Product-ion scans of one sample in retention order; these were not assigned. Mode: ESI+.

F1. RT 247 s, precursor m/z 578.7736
[86.0963,8%];[185.1630,60%];[186.1675,9%];[213.1600,37%];[229.1530,100%];[230.1580,22%];[233.1338,13%];[263.1349,13%];[279.1324,67%];[280.1356,18%]

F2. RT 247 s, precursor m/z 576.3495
[132.1004,6%];[171.1116,7%];[185.1620,100%];[186.1668,8%];[213.1575,36%];[214.1587,9%];[229.1526,97%];[230.1568,21%];[270.1784,8%];[279.1299,33%]

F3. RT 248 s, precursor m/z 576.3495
[136.0760,5%];[185.1625,71%];[186.1632,8%];[213.1581,20%];[214.1597,4%];[229.1524,100%];[230.1554,11%];[270.1797,8%];[279.1302,30%];[576.3536,7%]

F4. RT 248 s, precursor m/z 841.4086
[229.1525,100%];[230.1548,14%];[244.1290,6%];[292.1311,8%];[440.2475,85%];[441.2514,22%];[442.2516,6%];[508.1940,6%];[579.2373,15%];[755.3932,7%]

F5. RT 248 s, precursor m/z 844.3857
[212.0981,11%];[229.1523,100%];[230.1532,19%];[440.2475,68%];[441.2482,18%];[442.2516,7%];[508.2032,6%];[579.2331,19%];[756.3942,7%];[844.3888,7%]

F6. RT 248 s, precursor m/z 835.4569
[212.1008,19%];[229.1519,100%];[230.1536,15%];[343.1987,6%];[358.1970,6%];[423.2227,6%];[440.2470,93%];[441.2512,21%];[579.2373,13%];[755.3953,5%]

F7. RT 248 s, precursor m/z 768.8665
[120.0779,8%];[212.1003,14%];[229.1519,100%];[244.1264,13%];[380.1471,7%];[410.1958,8%];[440.2456,25%];[441.2584,8%];[451.1664,9%];[601.2944,9%]

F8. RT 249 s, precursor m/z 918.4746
[212.1001,19%];[229.1532,54%];[244.1242,25%];[323.1686,21%];[376.1718,26%];[440.2481,34%];[640.3635,100%];[641.3755,43%];[737.3083,21%];[918.4755,51%]

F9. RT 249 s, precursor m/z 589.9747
[136.0715,24%];[147.0751,32%];[173.1270,48%];[201.1211,100%];[217.1299,56%];[235.1440,18%];[244.1265,81%];[245.1269,35%];[263.1411,41%];[300.1910,38%]

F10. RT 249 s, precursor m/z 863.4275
[72.0784,7%];[187.1097,11%];[230.1126,31%];[244.1317,15%];[428.2132,10%];[548.2743,8%];[640.3658,7%];[678.6652,7%];[853.1603,8%];[863.4264,100%]

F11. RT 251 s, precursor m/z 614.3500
[127.0866,8%];[155.0804,17%];[169.1293,6%];[215.1364,100%];[216.1394,11%];[272.1615,35%];[273.1595,6%];[292.1313,7%];[385.2514,10%];[581.3705,11%]

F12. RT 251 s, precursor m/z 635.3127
[213.1181,9%];[228.1268,4%];[229.1485,17%];[279.1297,100%];[280.1357,23%];[281.1361,4%];[442.2042,5%];[539.2424,5%];[540.2526,4%];[618.2834,4%]

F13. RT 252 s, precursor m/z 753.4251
[197.1255,16%];[229.1520,100%];[230.1112,23%];[258.1049,75%];[310.2080,15%];[437.1982,31%];[454.2274,19%];[550.2828,15%];[567.3058,23%];[753.4210,82%]

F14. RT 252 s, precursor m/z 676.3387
[120.0790,11%];[159.1109,12%];[187.1095,12%];[215.1383,9%];[229.0997,14%];[231.1653,10%];[263.1372,100%];[371.1877,11%];[376.1671,24%];[392.1839,15%]

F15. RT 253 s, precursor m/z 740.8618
[185.0910,3%];[217.1325,8%];[233.0934,11%];[245.1270,9%];[261.0872,9%];[263.1368,100%];[264.1403,13%];[374.1687,4%];[392.1812,7%];[610.8220,5%]

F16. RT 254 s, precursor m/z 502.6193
[169.1310,37%];[195.0718,18%];[197.1250,28%];[212.0989,14%];[229.1511,100%];[230.1097,28%];[230.1563,27%];[240.0943,26%];[258.1070,26%];[338.1358,13%]

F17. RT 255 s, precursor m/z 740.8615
[166.0836,5%];[217.1302,7%];[233.0931,10%];[245.1260,8%];[261.0874,9%];[263.1365,100%];[264.1397,14%];[374.1685,4%];[392.1794,7%];[714.3851,5%]

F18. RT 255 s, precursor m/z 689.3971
[199.1065,9%];[229.1528,100%];[230.1589,10%];[280.1642,13%];[308.1596,7%];[326.1712,8%];[393.2497,12%];[421.2456,8%];[478.2656,11%];[689.4031,16%]

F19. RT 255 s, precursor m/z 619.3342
[120.0797,53%];[121.0822,17%];[169.0970,15%];[217.1304,22%];[219.1462,91%];[245.1265,13%];[247.1399,100%];[248.1462,18%];[318.1757,35%];[496.2550,15%]

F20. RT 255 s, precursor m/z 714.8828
[171.1472,21%];[175.1054,50%];[199.1418,30%];[230.1112,17%];[304.1313,16%];[322.1384,74%];[323.1469,27%];[647.3093,100%];[648.3065,22%];[653.4032,20%]

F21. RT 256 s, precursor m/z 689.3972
[229.1535,100%];[230.1580,13%];[280.1644,14%];[308.1582,9%];[326.1718,11%];[393.2491,19%];[421.2426,10%];[439.2525,10%];[478.2631,11%];[689.4028,16%]

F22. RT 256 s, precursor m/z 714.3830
[171.1464,23%];[175.1071,55%];[199.1413,29%];[322.1407,78%];[421.2082,26%];[473.2093,20%];[583.3211,33%];[584.3295,17%];[647.3030,100%];[648.3146,20%]

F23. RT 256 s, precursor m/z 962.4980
[326.1707,19%];[548.2677,100%];[549.2723,27%];[570.2918,14%];[740.4000,26%];[741.3961,19%];[792.3918,68%];[793.3977,36%];[887.4705,19%];[962.4984,98%]

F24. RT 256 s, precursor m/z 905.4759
[316.1620,13%];[344.1801,100%];[415.2344,15%];[491.2553,13%];[562.2998,27%];[588.3010,88%];[589.3049,29%];[659.3376,16%];[660.3466,13%];[905.4759,56%]

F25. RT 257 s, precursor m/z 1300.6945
[425.1786,3%];[594.3141,18%];[595.3285,4%];[596.3173,3%];[838.4482,4%];[1071.5795,4%];[1152.4783,3%];[1273.9561,4%];[1297.0619,3%];[1300.6967,100%]

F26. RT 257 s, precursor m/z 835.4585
[181.0968,10%];[229.1544,53%];[230.1566,13%];[292.1275,48%];[421.1667,42%];[591.2844,12%];[617.2912,18%];[730.3765,16%];[787.4024,10%];[835.4620,100%]

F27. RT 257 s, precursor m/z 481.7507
[120.0791,100%];[121.0832,10%];[171.1128,12%];[199.1049,15%];[217.1314,22%];[223.1061,38%];[227.1010,44%];[245.1268,14%];[326.1703,35%];[471.2244,15%]

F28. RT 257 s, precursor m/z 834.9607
[229.1528,29%];[292.1264,17%];[421.1700,28%];[422.1708,6%];[440.2456,5%];[617.2932,5%];[625.3771,4%];[689.4012,4%];[730.3751,12%];[834.9581,100%]

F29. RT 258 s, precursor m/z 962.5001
[326.1709,19%];[548.2710,86%];[549.2719,30%];[570.2910,15%];[740.3973,29%];[741.3994,13%];[792.3929,71%];[793.3962,35%];[887.4686,9%];[962.4995,100%]

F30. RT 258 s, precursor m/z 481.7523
[120.0796,100%];[143.1158,12%];[171.1126,13%];[199.1044,13%];[217.1331,29%];[223.1048,47%];[227.1015,51%];[245.1270,30%];[326.1711,39%];[471.2234,16%]

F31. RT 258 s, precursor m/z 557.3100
[136.0735,32%];[169.1341,9%];[181.0963,17%];[197.1271,7%];[229.1538,100%];[230.1550,16%];[258.1077,8%];[292.1276,29%];[293.1304,8%];[421.1706,12%]

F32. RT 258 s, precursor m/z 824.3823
[229.1524,100%];[230.1559,22%];[288.1172,24%];[360.1900,28%];[440.2491,74%];[491.1747,62%];[492.1766,18%];[534.2211,16%];[562.2146,91%];[563.2179,26%]

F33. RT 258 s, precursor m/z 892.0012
[383.2250,62%];[384.2309,35%];[573.3160,10%];[627.3463,27%];[628.3439,18%];[647.3467,13%];[834.9462,12%];[889.4848,100%];[890.4866,66%];[892.0011,17%]

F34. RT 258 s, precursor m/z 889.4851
[227.1702,16%];[229.1533,18%];[245.1226,12%];[292.1271,14%];[360.1898,11%];[383.2271,100%];[384.2262,20%];[627.3517,42%];[647.3456,11%];[889.4756,32%]

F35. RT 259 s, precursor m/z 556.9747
[136.0740,31%];[169.1324,11%];[181.0962,18%];[197.1258,15%];[229.1535,100%];[230.1566,12%];[275.1014,10%];[292.1287,35%];[293.1291,7%];[421.1730,17%]

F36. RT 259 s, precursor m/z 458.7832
[110.0695,8%];[223.1513,7%];[229.1531,100%];[230.1566,15%];[251.1503,10%];[347.1818,11%];[348.1810,4%];[365.1918,45%];[366.1938,14%];[450.2802,6%]

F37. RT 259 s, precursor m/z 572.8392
[110.0685,2%];[136.0769,2%];[181.0937,3%];[201.1208,4%];[229.1150,5%];[229.1521,100%];[230.1552,14%];[251.1493,3%];[343.1510,3%];[461.2820,3%]

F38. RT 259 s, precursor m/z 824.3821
[229.1516,97%];[244.1266,60%];[360.1872,26%];[440.2455,99%];[441.2491,19%];[491.1739,100%];[492.1802,20%];[534.2157,30%];[562.2108,95%];[822.4437,23%]

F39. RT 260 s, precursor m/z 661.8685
[230.1118,8%];[231.0934,12%];[245.1116,100%];[246.1145,7%];[300.1916,9%];[397.2443,9%];[496.3130,7%];[497.3141,6%];[583.3286,10%];[584.3212,7%]

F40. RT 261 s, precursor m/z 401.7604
[110.0707,12%];[156.0739,12%];[223.1510,39%];[229.1537,65%];[234.1250,24%];[251.1472,100%];[261.1340,15%];[364.2296,54%];[376.1914,16%];[377.2056,12%]

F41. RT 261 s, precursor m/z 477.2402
[120.0787,31%];[148.0586,9%];[169.0949,16%];[217.1295,26%];[227.1027,9%];[245.1112,100%];[246.1103,10%];[267.1454,28%];[295.1436,49%];[394.2091,13%]

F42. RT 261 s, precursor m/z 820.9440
[229.1526,15%];[244.1270,100%];[245.1280,20%];[251.1496,8%];[360.1933,16%];[376.2292,8%];[440.2460,9%];[620.3052,7%];[620.3516,8%];[656.3087,19%]

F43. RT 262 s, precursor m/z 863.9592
[244.1261,100%];[245.1295,16%];[246.1327,3%];[300.1907,7%];[357.2123,6%];[463.2529,6%];[656.3223,13%];[657.3235,5%];[707.3813,5%];[708.3723,3%]

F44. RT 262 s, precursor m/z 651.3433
[173.1296,9%];[201.1196,15%];[215.1333,8%];[230.1121,9%];[231.0959,100%];[232.0986,13%];[300.1907,20%];[365.2169,13%];[463.2616,9%];[595.3075,14%]

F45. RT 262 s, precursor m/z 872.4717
[201.1223,4%];[244.1272,100%];[245.1292,12%];[300.1876,9%];[357.2128,8%];[463.2520,13%];[656.3238,13%];[657.3187,6%];[707.3797,5%];[863.9564,4%]

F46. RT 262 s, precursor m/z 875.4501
[147.0706,3%];[244.1273,100%];[245.1309,16%];[300.1883,14%];[463.2549,12%];[464.2571,5%];[656.3248,13%];[657.3118,5%];[707.3792,5%];[875.4592,4%]

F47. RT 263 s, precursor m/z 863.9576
[244.1275,100%];[245.1310,15%];[246.1348,2%];[300.1896,7%];[357.2091,4%];[463.2535,7%];[656.3251,20%];[657.3344,6%];[707.3749,6%];[708.3807,3%]

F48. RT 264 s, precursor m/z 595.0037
[136.0723,8%];[229.1516,100%];[230.1541,9%];[249.1570,22%];[250.1577,11%];[258.1053,11%];[277.1481,7%];[292.1262,12%];[405.2116,22%];[534.2540,10%]

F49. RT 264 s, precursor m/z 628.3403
[150.0573,8%];[171.1467,3%];[187.1069,14%];[199.1420,3%];[215.0995,6%];[227.0975,8%];[229.1529,100%];[230.1559,10%];[475.2199,6%];[583.3264,6%]

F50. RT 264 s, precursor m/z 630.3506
[150.0569,2%];[183.1465,2%];[187.1060,12%];[215.1010,6%];[229.1525,100%];[230.1560,14%];[249.1235,3%];[461.2841,2%]

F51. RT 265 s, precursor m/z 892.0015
[136.0712,10%];[217.1108,9%];[229.1521,100%];[244.1272,21%];[405.2090,29%];[534.2548,55%];[535.2490,14%];[686.4020,13%];[843.4496,13%];[892.0001,60%]

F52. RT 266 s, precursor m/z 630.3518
[187.1061,13%];[215.1012,5%];[229.1524,100%];[230.1562,11%];[461.2844,2%]

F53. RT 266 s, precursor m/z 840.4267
[159.0910,14%];[229.1511,92%];[322.1503,28%];[327.1298,11%];[350.1460,81%];[351.1499,21%];[513.2092,100%];[514.2117,28%];[584.2802,15%];[612.2768,38%]

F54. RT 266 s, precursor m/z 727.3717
[183.1455,4%];[185.1225,3%];[229.1507,5%];[230.1650,3%];[233.1222,7%];[279.1298,100%];[280.1340,16%];[539.2490,13%];[618.2919,3%];[652.3349,3%]

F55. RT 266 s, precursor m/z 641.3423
[183.1444,8%];[187.1062,33%];[215.1235,8%];[229.1527,100%];[251.1301,9%];[263.1297,8%];[382.2113,8%];[571.2736,8%];[574.3530,8%];[641.3414,9%]

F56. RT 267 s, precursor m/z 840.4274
[229.1532,100%];[230.1556,23%];[322.1526,28%];[350.1478,88%];[351.1472,13%];[513.2089,100%];[514.2105,24%];[584.2792,21%];[612.2764,47%];[613.2732,13%]

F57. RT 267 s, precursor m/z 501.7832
[120.0780,23%];[136.0726,25%];[185.1595,59%];[213.1568,39%];[217.1311,21%];[229.1508,100%];[245.1295,24%];[261.1186,27%];[286.1712,22%];[383.2292,33%]

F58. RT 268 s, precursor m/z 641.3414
[136.0704,7%];[187.1071,32%];[215.1014,12%];[229.1513,100%];[230.1528,32%];[231.1681,9%];[358.1866,8%];[575.7698,9%];[594.3116,7%];[601.2868,9%]

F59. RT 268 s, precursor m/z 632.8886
[187.1051,11%];[215.0998,5%];[229.1523,100%];[230.1549,15%];[630.8503,2%]

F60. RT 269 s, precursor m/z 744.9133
[169.1310,15%];[229.1530,100%];[230.1562,17%];[338.1345,8%];[409.2068,16%];[437.2015,56%];[438.2045,12%];[550.2896,20%];[551.2874,8%];[607.3104,7%]

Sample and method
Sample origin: Mus musculus
Acquired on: maXis
Preparation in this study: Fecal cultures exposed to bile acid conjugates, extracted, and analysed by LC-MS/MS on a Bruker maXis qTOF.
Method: LC-MS maXis
Dose: 5 uM
Treatment: Leu-conjugated bile acid
Material: fecal culture
Data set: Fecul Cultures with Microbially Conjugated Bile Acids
